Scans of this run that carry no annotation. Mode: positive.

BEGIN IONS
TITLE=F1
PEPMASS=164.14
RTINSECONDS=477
164.1433 100
113.9639 42
72.9377 11
131.9743 10
90.9482 4
107.0858 2
135.1041 1
END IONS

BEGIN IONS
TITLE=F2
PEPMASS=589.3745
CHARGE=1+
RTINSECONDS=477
95.0859 100
69.0705 90
81.0703 77
121.1012 58
133.1012 58
119.0858 57
107.0858 55
211.1116 54
67.0549 52
83.0860 52
145.1011 50
105.0702 50
93.0703 50
109.1015 50
97.1015 49
195.1165 49
55.0549 45
263.1433 44
END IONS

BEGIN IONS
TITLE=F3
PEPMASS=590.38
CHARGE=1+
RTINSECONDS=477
95.0860 100
69.0705 92
81.0704 78
107.0860 62
121.1015 61
83.0861 60
109.1016 59
93.0704 58
133.1013 57
55.0550 54
211.1119 54
145.1014 52
119.0858 51
157.1014 50
69.0342 48
105.0703 46
159.1170 44
263.1430 44
END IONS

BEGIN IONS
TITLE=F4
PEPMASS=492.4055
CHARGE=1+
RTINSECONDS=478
81.0704 100
67.0548 73
95.0860 71
63.9405 65
109.1014 64
69.0704 57
93.0703 54
107.0860 42
121.1013 37
135.1171 30
119.0857 27
145.1013 27
133.1013 27
105.0702 27
55.0549 25
79.0547 25
83.0861 23
91.0546 20
END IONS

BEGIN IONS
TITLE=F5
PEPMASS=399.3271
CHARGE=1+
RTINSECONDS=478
95.0859 100
81.0703 82
109.1013 67
107.0857 66
93.0702 61
135.1167 47
133.1012 43
147.1166 42
69.0704 42
121.1012 39
119.0857 39
161.1322 38
149.1324 36
159.1166 34
145.1008 33
105.0701 32
63.9360 31
296.2945 28
END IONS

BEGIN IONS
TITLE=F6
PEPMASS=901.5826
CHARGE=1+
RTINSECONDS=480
561.2487 100
563.2646 53
560.2411 37
623.2853 33
573.2494 26
577.2803 23
562.2530 20
622.2778 15
517.2604 12
564.2680 12
591.2595 11
491.2436 10
516.2513 8
519.2748 8
486.2413 7
531.2372 7
578.2843 7
624.2888 6
END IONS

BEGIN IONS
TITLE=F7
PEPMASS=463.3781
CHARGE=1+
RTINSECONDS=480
177.0909 100
445.3673 42
139.0752 41
57.0705 41
69.0704 40
179.0701 39
83.0860 37
71.0861 35
137.0596 33
97.1014 23
165.0548 21
81.0703 20
151.0754 19
403.3574 18
167.0701 18
85.1015 18
95.0858 18
193.0856 15
END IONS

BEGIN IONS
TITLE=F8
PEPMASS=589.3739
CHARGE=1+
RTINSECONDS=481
81.0706 100
69.0706 91
95.0863 83
63.9912 79
93.0705 78
121.1013 77
107.0862 68
133.1014 63
195.1166 62
105.0705 60
67.0550 60
145.1013 57
109.1015 57
119.0862 54
185.0966 54
83.0861 54
97.1016 50
211.1124 50
END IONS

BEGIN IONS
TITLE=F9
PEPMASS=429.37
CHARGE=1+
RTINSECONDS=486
165.0910 100
166.0943 21
164.0832 20
205.1223 14
69.0705 8
57.0706 5
83.0860 5
81.0704 4
95.0858 4
177.0910 4
206.1255 3
191.1068 3
END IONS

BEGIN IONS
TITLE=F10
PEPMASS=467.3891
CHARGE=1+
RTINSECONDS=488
95.0859 100
81.0704 76
137.1324 74
109.1014 51
123.1170 34
107.0858 27
135.1169 22
121.1013 22
67.0549 21
133.1012 20
69.0705 18
93.0703 18
149.1324 17
57.0705 17
147.1168 15
63.9128 15
119.0857 13
145.1009 13
END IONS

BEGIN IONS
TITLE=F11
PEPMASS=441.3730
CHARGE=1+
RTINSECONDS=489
441.3730 100
109.1015 58
95.0859 58
121.1013 38
81.0704 33
107.0857 30
123.1171 28
135.1168 28
149.1324 27
69.0705 25
147.1168 20
119.0857 17
161.1328 17
133.1014 16
137.1327 15
63.8984 15
189.1635 14
175.1483 13
END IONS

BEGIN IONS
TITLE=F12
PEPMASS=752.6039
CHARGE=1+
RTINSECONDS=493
236.1493 100
474.3792 63
456.3689 28
496.3636 20
144.1021 16
478.3532 11
734.5953 10
475.3827 8
58.0658 6
237.1526 6
95.0860 6
81.0704 5
71.0861 4
57.0706 4
162.1128 4
497.3678 4
457.3747 4
67.0549 4
END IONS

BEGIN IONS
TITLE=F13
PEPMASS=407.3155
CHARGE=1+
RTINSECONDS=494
179.1064 100
133.1011 51
161.0959 46
107.0857 45
135.1167 25
93.0702 23
109.1013 20
95.0858 19
81.0703 18
69.0704 14
121.0648 12
123.1168 11
119.0856 9
121.1012 9
147.1165 8
105.0701 7
57.0705 7
149.1322 7
END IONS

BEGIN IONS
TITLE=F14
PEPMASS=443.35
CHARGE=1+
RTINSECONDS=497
109.1014 100
95.0859 97
81.0703 50
135.1167 48
121.1012 43
107.0857 39
123.1170 36
69.0704 34
205.1949 32
149.1325 31
111.1170 22
93.0703 21
125.0961 20
147.1167 20
137.1325 18
133.1010 18
83.0860 18
163.1481 16
END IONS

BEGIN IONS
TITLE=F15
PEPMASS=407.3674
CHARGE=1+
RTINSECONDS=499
95.0859 100
109.1014 97
81.0703 87
107.0857 76
123.1169 61
69.0705 60
121.1012 56
135.1168 55
133.1012 49
407.3675 42
147.1166 41
161.1323 38
149.1324 37
119.0856 36
93.0702 36
159.1166 33
137.1326 31
189.1636 30
END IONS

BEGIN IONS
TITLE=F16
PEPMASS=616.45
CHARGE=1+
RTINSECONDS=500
616.4474 100
331.1728 3
81.0703 3
95.0858 2
107.0858 2
119.0860 1
89.0601 1
67.0549 1
105.0701 1
69.0704 1
109.1016 1
121.1013 1
93.0702 1
135.1170 1
195.0993 1
57.0706 1
83.0856 1
END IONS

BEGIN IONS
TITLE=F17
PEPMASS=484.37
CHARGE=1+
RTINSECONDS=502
484.3695 100
89.0602 1
81.0700 1
332.9840 1
199.0940 1
END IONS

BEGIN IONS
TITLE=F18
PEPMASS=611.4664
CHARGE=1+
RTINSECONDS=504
311.2945 100
81.0704 61
95.0860 61
67.0549 49
93.0703 43
133.1014 41
119.0858 40
145.1013 39
107.0860 39
109.1015 37
159.1169 35
312.2980 34
79.0549 33
147.1168 33
121.1015 33
131.0857 27
171.1169 26
69.0705 25
END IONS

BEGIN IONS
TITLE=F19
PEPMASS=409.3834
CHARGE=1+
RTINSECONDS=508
95.0860 100
109.1016 79
137.1326 60
81.0705 58
123.1171 45
121.1015 34
149.1326 32
135.1170 30
107.0859 25
229.1953 24
163.1483 23
69.0706 22
161.1326 19
203.1796 18
147.1168 18
409.3846 18
191.1794 17
133.1014 17
END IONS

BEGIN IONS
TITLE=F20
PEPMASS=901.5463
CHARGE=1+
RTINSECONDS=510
545.2178 100
573.2128 37
499.2119 23
529.2231 21
546.2213 20
501.2300 17
527.2067 17
605.2378 9
517.2228 8
574.2151 7
555.2018 7
63.9470 6
486.2049 4
528.2090 4
530.2261 4
500.2115 4
502.2326 4
69.0705 4
END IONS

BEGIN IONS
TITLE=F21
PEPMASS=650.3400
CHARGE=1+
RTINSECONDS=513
589.3181 100
590.3215 85
650.3385 28
533.2551 21
461.2326 20
593.2782 13
460.2239 12
534.2570 11
462.2375 10
591.3273 10
594.2806 10
473.2349 6
474.2361 5
81.0704 5
459.2169 4
95.0859 4
109.1016 4
93.0705 3
END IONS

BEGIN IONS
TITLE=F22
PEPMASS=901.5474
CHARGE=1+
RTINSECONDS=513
545.2191 100
573.2137 37
529.2242 22
546.2223 21
499.2135 20
501.2302 17
527.2084 16
605.2393 8
574.2161 8
555.2025 7
517.2225 6
530.2289 5
69.0705 4
486.2043 4
502.2329 4
500.2266 4
528.2105 3
518.2321 3
END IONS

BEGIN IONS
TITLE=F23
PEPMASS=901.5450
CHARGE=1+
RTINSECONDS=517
545.2183 100
573.2128 35
499.2127 24
546.2209 21
529.2231 20
501.2293 17
527.2084 16
517.2211 9
574.2163 8
605.2368 6
555.2008 5
69.0704 5
500.2143 5
486.2030 5
528.2094 4
530.2228 4
502.2318 4
563.2298 4
END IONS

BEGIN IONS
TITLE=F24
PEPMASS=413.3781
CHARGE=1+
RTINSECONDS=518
159.1168 100
95.0859 78
81.0703 67
133.1011 57
109.1015 51
161.1323 50
69.0705 49
147.1169 49
135.1169 46
145.1011 45
121.1011 43
213.1638 35
83.0862 35
173.1328 35
123.1169 34
105.0702 34
57.0706 34
107.0860 32
END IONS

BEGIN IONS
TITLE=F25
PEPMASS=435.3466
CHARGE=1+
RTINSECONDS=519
179.1064 100
161.0959 50
133.1011 49
107.0857 37
93.0702 17
135.1169 16
153.0546 11
121.0647 9
180.1096 6
89.0600 6
71.0860 5
57.0705 5
105.0696 4
109.1012 4
81.0704 4
119.0855 4
151.1113 4
123.0444 4
END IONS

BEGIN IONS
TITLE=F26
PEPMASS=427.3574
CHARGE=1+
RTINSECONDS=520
95.0859 100
109.1013 88
81.0703 88
69.0704 69
137.0597 60
135.1167 59
165.0911 59
121.1012 59
107.0857 48
123.1169 44
83.0859 44
149.1324 41
427.3526 41
71.0861 35
97.1015 34
57.0705 34
163.1480 32
93.0702 26
END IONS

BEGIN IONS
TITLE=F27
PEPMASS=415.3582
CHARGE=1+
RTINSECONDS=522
109.1016 100
95.0860 81
121.1016 34
107.0859 28
81.0705 28
123.1172 26
135.1171 23
149.1327 21
69.0707 20
163.1488 15
151.0755 15
177.1641 14
191.1799 13
93.0703 11
67.0550 11
111.1171 11
97.1018 10
83.0861 9
END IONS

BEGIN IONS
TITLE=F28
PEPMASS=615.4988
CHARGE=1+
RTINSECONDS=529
95.0858 100
81.0703 94
67.0548 68
69.0704 62
109.1014 60
93.0702 55
83.0859 52
107.0858 51
121.1012 51
119.0856 46
135.1167 46
133.1011 41
105.0700 37
97.1015 37
145.1012 36
149.1322 35
161.1323 33
89.0600 32
END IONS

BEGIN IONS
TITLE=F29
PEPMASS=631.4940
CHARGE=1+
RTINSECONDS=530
179.1429 100
81.0704 74
95.0859 61
93.0703 53
71.0861 51
135.1168 47
99.0808 41
107.0858 41
67.0548 40
121.1013 38
79.0548 35
69.0705 28
109.1014 27
161.1323 26
83.0861 26
133.1011 25
119.0857 24
105.0702 22
END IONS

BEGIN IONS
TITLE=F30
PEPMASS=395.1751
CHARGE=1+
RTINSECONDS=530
98.0968 100
311.1172 55
182.1540 17
81.0704 5
95.0858 5
69.0705 4
159.1166 4
99.1002 4
109.1017 4
57.0705 4
395.1739 4
312.1211 3
89.0600 3
END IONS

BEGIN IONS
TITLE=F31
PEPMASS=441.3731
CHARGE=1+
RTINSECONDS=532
109.1015 100
95.0859 98
121.1014 66
107.0858 56
123.1169 54
137.1322 53
63.9319 53
69.0704 50
135.1169 50
81.0703 49
133.1013 38
149.1328 30
161.1322 27
119.0857 26
93.0704 25
111.1170 25
147.1172 25
83.0859 23
END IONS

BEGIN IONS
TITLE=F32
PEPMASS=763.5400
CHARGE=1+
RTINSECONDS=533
165.0909 100
203.1066 24
426.3491 23
166.0943 13
427.3532 11
205.1222 11
204.1128 10
189.0906 8
225.1271 8
177.0909 8
151.0753 8
217.1222 7
69.0704 7
227.1065 6
185.0962 6
191.1066 6
213.1275 6
683.5042 5
END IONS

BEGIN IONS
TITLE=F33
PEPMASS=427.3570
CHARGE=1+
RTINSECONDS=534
165.0909 100
151.0753 20
69.0704 13
205.1221 10
95.0859 9
81.0703 8
83.0860 7
166.0944 7
177.0909 7
203.1065 7
191.1067 7
109.1014 6
97.1016 4
189.0907 4
427.3550 4
57.0705 4
175.0751 4
123.1172 3
END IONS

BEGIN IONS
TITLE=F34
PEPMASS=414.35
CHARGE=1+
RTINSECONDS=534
151.0754 100
150.0676 49
191.1067 35
177.0911 13
165.0910 13
414.3499 10
152.0789 8
69.0706 8
95.0859 7
189.0912 6
57.0707 5
163.0753 5
83.0861 5
205.1223 5
81.0705 5
109.1015 4
71.0862 4
149.0960 4
END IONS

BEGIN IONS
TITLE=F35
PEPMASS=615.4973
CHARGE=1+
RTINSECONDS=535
81.0704 100
95.0859 90
89.0602 81
93.0703 72
67.0549 71
121.1013 70
69.0705 68
259.2057 66
133.1013 64
119.0857 61
147.1169 58
107.0859 55
83.0861 52
109.1015 52
135.1169 50
161.1324 41
105.0704 40
79.0548 39
END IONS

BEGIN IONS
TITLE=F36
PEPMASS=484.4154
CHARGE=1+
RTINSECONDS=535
81.0704 100
69.0705 85
110.0967 82
95.0859 55
93.0704 49
107.0858 46
109.1014 44
121.1013 30
105.0699 29
119.0856 27
135.1170 25
133.1011 22
89.0603 21
67.0549 21
178.1586 19
84.0810 18
79.0547 18
70.0656 17
END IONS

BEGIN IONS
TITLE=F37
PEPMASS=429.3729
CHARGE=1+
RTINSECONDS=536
165.0910 100
57.0706 20
191.1067 15
177.0909 15
71.0861 14
163.1116 12
95.0858 12
205.1225 12
69.0705 12
149.0961 11
85.1015 9
81.0704 8
83.0860 7
166.0943 7
109.1013 7
164.0832 6
311.2935 5
123.1169 5
END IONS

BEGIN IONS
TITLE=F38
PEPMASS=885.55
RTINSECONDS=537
547.2342 100
607.2557 20
548.2372 20
475.2119 8
64.0330 5
519.2411 4
608.2610 4
579.2635 4
END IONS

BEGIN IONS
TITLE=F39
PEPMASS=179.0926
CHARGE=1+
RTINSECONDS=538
137.0820 100
95.0607 26
56.0138 13
179.0930 12
97.0398 11
110.0713 6
136.0868 5
68.0502 5
161.0820 4
120.0560 4
138.1022 4
138.0856 3
END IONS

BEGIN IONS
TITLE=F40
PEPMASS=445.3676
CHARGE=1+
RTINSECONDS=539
69.0704 100
139.0752 99
165.0909 78
83.0860 75
95.0859 64
57.0706 64
81.0704 59
97.1015 53
71.0861 48
111.1169 42
107.0857 37
93.0701 36
109.1012 35
151.0753 32
135.1167 31
203.1063 25
137.0596 25
55.0548 25
END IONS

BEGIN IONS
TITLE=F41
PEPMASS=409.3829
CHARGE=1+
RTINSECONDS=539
95.0858 100
109.1013 80
81.0703 74
69.0704 55
121.1012 50
123.1169 46
135.1167 40
107.0857 39
149.1323 37
83.0859 34
137.1324 32
133.1010 30
147.1167 24
159.1169 23
175.1480 23
409.3837 22
201.1634 22
163.1481 22
END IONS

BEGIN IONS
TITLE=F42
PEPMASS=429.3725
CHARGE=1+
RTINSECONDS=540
165.0908 100
191.1064 18
57.0705 18
71.0861 15
177.0908 14
149.0959 10
205.1220 10
85.1016 8
163.1115 7
166.0942 7
95.0858 4
81.0703 4
69.0704 4
175.1113 3
END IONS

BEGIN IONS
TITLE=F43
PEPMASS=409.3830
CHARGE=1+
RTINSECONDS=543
95.0858 100
109.1014 87
81.0704 73
69.0704 59
121.1013 56
123.1169 47
107.0858 45
135.1168 39
149.1324 37
83.0859 31
161.1322 31
137.1328 30
119.0856 26
133.1010 26
147.1166 22
97.1016 21
163.1482 21
175.1481 20
END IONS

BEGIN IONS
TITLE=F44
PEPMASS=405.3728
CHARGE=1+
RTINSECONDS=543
139.0753 100
181.1222 78
195.1379 76
405.3731 60
167.1065 53
209.1536 52
57.0706 49
71.0861 37
69.0704 37
63.9265 34
151.1114 33
153.0911 32
223.1690 29
83.0859 24
85.1016 21
251.2005 19
97.1016 19
125.0597 17
END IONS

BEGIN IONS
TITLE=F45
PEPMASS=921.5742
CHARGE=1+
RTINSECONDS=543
565.2447 100
593.2399 53
625.2655 37
583.2546 28
537.2497 27
549.2498 25
566.2487 19
519.2401 18
643.2765 15
594.2433 11
555.2674 11
311.2939 10
582.2446 10
509.2182 10
533.2176 9
584.2615 8
493.2234 7
538.2535 7
END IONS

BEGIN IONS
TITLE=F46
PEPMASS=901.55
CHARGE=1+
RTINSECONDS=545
545.2186 100
573.2130 62
529.2238 22
605.2391 21
546.2232 19
499.2122 17
527.2081 16
517.2236 15
574.2160 13
623.2490 13
501.2320 12
63.9247 12
563.2285 10
535.2368 10
555.2011 9
591.2220 9
69.0704 7
564.2365 6
END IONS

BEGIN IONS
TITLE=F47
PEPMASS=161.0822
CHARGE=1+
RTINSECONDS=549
161.0821 100
120.0557 72
121.0637 51
93.0451 29
79.0296 25
134.0713 21
68.0501 16
80.0372 11
119.0855 9
105.0701 9
138.0661 8
95.0607 8
119.0606 7
96.0447 6
133.1012 6
133.0635 4
107.0603 4
54.0344 4
END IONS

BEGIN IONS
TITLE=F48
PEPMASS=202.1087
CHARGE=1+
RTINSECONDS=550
161.0821 100
120.0559 15
202.1088 12
179.0925 5
93.0452 5
121.0641 4
162.0880 4
134.0712 3
79.0295 3
END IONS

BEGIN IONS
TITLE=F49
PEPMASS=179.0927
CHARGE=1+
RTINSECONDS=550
137.0821 100
95.0608 24
56.0138 21
97.0401 16
179.0934 15
136.0869 9
138.1023 5
68.0501 5
110.0717 5
120.0557 5
162.1024 4
96.0560 4
161.0821 4
END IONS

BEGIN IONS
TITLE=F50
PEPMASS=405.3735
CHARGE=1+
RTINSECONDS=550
139.0754 100
181.1225 77
195.1379 75
405.3743 60
209.1538 52
167.1069 47
71.0862 39
57.0706 36
223.1698 31
151.1118 30
83.0860 29
69.0705 29
97.1016 26
153.0910 24
265.2158 21
251.2008 19
85.1016 18
279.2322 18
END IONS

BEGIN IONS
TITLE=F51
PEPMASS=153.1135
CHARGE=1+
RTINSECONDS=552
153.1133 100
112.0873 69
136.0870 54
95.0607 30
111.0919 29
63.9290 20
110.0716 18
111.0802 14
85.0766 13
70.0658 12
59.0610 11
109.0765 11
68.0500 10
97.0764 10
135.0917 9
71.0609 7
83.0607 7
122.0712 7
END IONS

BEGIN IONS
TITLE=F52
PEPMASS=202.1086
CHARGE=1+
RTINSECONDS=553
161.0820 100
120.0557 16
202.1090 13
179.0922 6
79.0294 6
93.0452 5
162.0867 5
121.0640 4
134.0709 3
119.0603 3
END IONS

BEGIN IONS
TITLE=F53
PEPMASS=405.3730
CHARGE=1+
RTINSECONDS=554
139.0753 100
93.0702 55
95.0859 44
153.0910 43
405.3724 43
111.0807 38
181.1221 33
167.1066 32
57.0705 30
71.0860 25
195.1380 24
209.1537 18
85.1016 17
223.1693 12
127.0758 10
251.1999 8
279.2305 8
157.0860 8
END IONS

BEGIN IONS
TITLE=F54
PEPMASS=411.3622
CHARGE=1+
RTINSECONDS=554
411.3618 100
81.0703 70
95.0858 14
157.1010 12
107.0494 11
109.1012 10
135.1168 8
71.0860 8
163.1483 7
83.0859 6
107.0856 6
85.1018 6
121.1013 6
93.0702 6
133.1013 6
57.0704 6
69.0703 5
147.1168 5
END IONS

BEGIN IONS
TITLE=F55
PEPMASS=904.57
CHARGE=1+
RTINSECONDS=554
538.2559 100
537.2499 62
503.2440 53
565.2442 48
539.2600 38
521.2549 31
566.2474 29
504.2473 27
522.2595 17
547.2336 17
548.2376 13
493.2622 13
466.2347 12
607.2545 12
465.2285 11
494.2644 11
581.2758 7
477.2700 6
END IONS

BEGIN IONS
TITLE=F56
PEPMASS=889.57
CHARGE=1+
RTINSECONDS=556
532.2425 100
560.2369 56
531.2392 54
533.2457 33
516.2470 32
592.2635 32
504.2482 31
559.2333 29
550.2527 27
503.2439 24
591.2599 23
486.2386 22
515.2430 21
561.2410 20
549.2470 20
485.2320 17
551.2562 16
593.2664 16
END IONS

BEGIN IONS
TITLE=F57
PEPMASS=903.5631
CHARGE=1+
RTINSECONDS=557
538.2568 100
537.2498 74
503.2440 65
565.2443 65
521.2550 40
547.2341 20
566.2482 17
539.2601 16
504.2481 15
493.2617 14
607.2551 13
465.2282 12
466.2355 10
581.2757 9
494.2665 9
522.2594 9
477.2680 7
625.2651 7
END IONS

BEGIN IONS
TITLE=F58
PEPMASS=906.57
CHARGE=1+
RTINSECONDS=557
539.2586 100
538.2544 67
540.2629 65
504.2473 50
567.2514 48
566.2474 46
505.2509 40
522.2578 29
523.2621 25
503.2437 23
537.2502 21
521.2549 18
467.2384 16
565.2439 15
549.2412 15
548.2364 14
495.2686 14
568.2570 13
END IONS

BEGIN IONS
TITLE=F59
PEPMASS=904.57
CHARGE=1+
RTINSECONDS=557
538.2572 100
537.2508 60
503.2451 54
565.2455 52
539.2613 42
521.2556 32
566.2489 32
504.2486 31
522.2599 18
547.2353 17
493.2653 13
548.2390 12
465.2294 12
466.2347 12
607.2559 10
494.2667 10
581.2768 7
477.2671 7
END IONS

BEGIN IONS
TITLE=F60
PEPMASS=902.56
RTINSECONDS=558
538.2586 100
503.2452 90
565.2457 85
537.2509 84
521.2560 46
547.2350 25
493.2620 17
607.2562 15
465.2294 15
581.2772 11
625.2665 10
466.2375 10
606.2482 8
477.2709 7
494.2690 7
523.2349 7
451.2139 6
579.2617 6
END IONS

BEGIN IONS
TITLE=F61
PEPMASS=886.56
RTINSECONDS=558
531.2393 100
559.2339 53
503.2444 36
591.2602 32
515.2444 31
549.2497 24
485.2338 22
609.2703 13
521.2601 11
547.2333 11
475.2101 10
548.2406 9
541.2233 9
459.2162 7
486.2030 5
513.2288 5
477.2246 5
550.2570 4
END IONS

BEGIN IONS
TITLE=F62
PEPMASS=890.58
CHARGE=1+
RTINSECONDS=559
532.2433 100
533.2465 94
560.2382 52
561.2411 52
531.2397 34
516.2483 33
504.2477 32
592.2643 32
593.2672 30
517.2513 30
550.2527 29
505.2518 27
551.2571 26
486.2392 25
487.2454 22
534.2501 20
515.2429 18
503.2434 16
END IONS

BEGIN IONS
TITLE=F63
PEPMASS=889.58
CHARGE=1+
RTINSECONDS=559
532.2431 100
560.2379 54
531.2399 53
516.2482 33
504.2484 33
592.2642 32
533.2464 31
559.2345 27
550.2535 25
486.2398 24
503.2446 22
515.2440 21
549.2482 19
485.2337 18
561.2411 17
591.2598 16
610.2739 14
593.2675 11
END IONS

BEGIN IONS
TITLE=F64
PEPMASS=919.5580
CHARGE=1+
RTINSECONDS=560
552.2709 100
536.2423 53
551.2675 50
553.2774 47
537.2513 47
519.2419 36
535.2360 31
641.2619 29
503.2480 25
565.2459 23
563.2309 21
538.2595 20
613.2661 19
554.2556 17
623.2495 15
517.2277 14
520.2495 14
501.2333 13
END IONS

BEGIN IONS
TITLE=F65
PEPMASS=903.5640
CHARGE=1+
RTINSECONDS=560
538.2571 100
503.2441 79
565.2447 75
537.2499 74
521.2552 42
547.2336 24
504.2474 19
539.2615 19
566.2486 19
493.2620 16
607.2541 15
465.2296 13
581.2757 12
466.2365 11
522.2593 10
494.2672 10
548.2394 9
625.2637 9
END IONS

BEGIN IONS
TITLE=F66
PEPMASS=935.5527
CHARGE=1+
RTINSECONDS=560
565.2452 100
519.2405 59
491.2019 52
623.2501 44
492.2132 34
501.2324 33
493.2259 31
551.2303 30
503.2409 24
566.2510 22
563.2347 21
267.1489 21
537.2321 21
564.2407 20
536.2449 19
253.1329 18
69.0704 15
517.2257 15
END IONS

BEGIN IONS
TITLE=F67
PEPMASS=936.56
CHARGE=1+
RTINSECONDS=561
565.2461 100
519.2407 61
566.2490 55
491.2040 50
492.2119 45
520.2449 39
564.2353 38
493.2238 36
503.2390 33
623.2510 30
551.2269 30
537.2313 30
501.2305 30
624.2550 29
267.1482 27
552.2354 22
536.2328 22
563.2319 20
END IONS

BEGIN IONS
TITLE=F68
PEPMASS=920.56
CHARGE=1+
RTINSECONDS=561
536.2416 100
537.2470 88
641.2594 84
552.2729 76
553.2729 74
563.2306 58
613.2653 58
535.2343 57
519.2401 56
538.2567 53
642.2686 49
503.2476 47
268.1554 42
554.2654 40
267.1488 38
564.2324 38
518.2280 36
614.2697 36
END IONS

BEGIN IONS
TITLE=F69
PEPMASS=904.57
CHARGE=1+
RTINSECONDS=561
538.2565 100
503.2442 59
537.2500 58
565.2444 53
539.2603 40
521.2546 35
566.2480 34
504.2480 32
547.2341 18
522.2580 17
493.2652 13
548.2386 12
466.2337 12
607.2556 11
494.2654 11
465.2283 11
581.2770 7
625.2645 7
END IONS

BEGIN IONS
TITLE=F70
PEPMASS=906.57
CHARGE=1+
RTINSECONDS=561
539.2588 100
538.2544 69
540.2632 65
567.2530 59
504.2473 51
505.2511 43
566.2477 43
522.2574 31
627.2787 26
503.2432 26
523.2616 25
568.2586 21
537.2494 19
549.2404 18
548.2375 16
495.2712 13
521.2543 12
467.2375 12
END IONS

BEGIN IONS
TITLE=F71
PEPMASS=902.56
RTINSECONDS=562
538.2585 100
565.2454 99
503.2455 98
537.2510 82
521.2564 49
547.2347 27
493.2635 18
607.2562 17
465.2290 14
581.2773 12
519.2402 11
491.2040 11
466.2374 10
625.2664 10
492.2076 10
477.2721 8
606.2480 8
579.2611 7
END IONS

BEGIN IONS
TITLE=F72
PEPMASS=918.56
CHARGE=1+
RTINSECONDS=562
551.2672 100
552.2723 83
553.2802 23
535.2349 18
537.2546 15
536.2402 12
641.2620 12
547.2363 11
563.2299 11
519.2449 11
475.2136 10
479.2528 10
613.2676 9
607.2576 8
517.2295 7
503.2507 7
579.2664 7
267.1486 7
END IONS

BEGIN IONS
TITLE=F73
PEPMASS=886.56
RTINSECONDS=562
531.2401 100
559.2347 53
503.2451 36
591.2610 34
515.2452 32
549.2504 24
485.2345 22
609.2714 13
521.2606 11
475.2108 10
547.2341 9
548.2415 9
541.2241 8
459.2175 7
486.2035 5
513.2296 5
477.2256 5
502.2370 4
END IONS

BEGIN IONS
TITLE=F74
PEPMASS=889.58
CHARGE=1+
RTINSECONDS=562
532.2433 100
531.2399 56
560.2382 54
516.2485 34
504.2486 34
592.2648 32
533.2466 29
559.2346 29
486.2395 27
550.2538 26
515.2444 24
503.2445 23
591.2612 19
485.2338 19
549.2483 18
561.2413 18
610.2749 13
593.2678 12
END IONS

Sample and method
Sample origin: Euphorbiaceae
Acquired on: Q-Exactive Plus
Preparation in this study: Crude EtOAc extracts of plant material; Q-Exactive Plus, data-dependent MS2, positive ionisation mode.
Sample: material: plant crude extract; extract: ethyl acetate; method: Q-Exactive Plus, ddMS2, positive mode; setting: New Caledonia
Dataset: New Caledonian Euphorbiaceae part1
MassIVE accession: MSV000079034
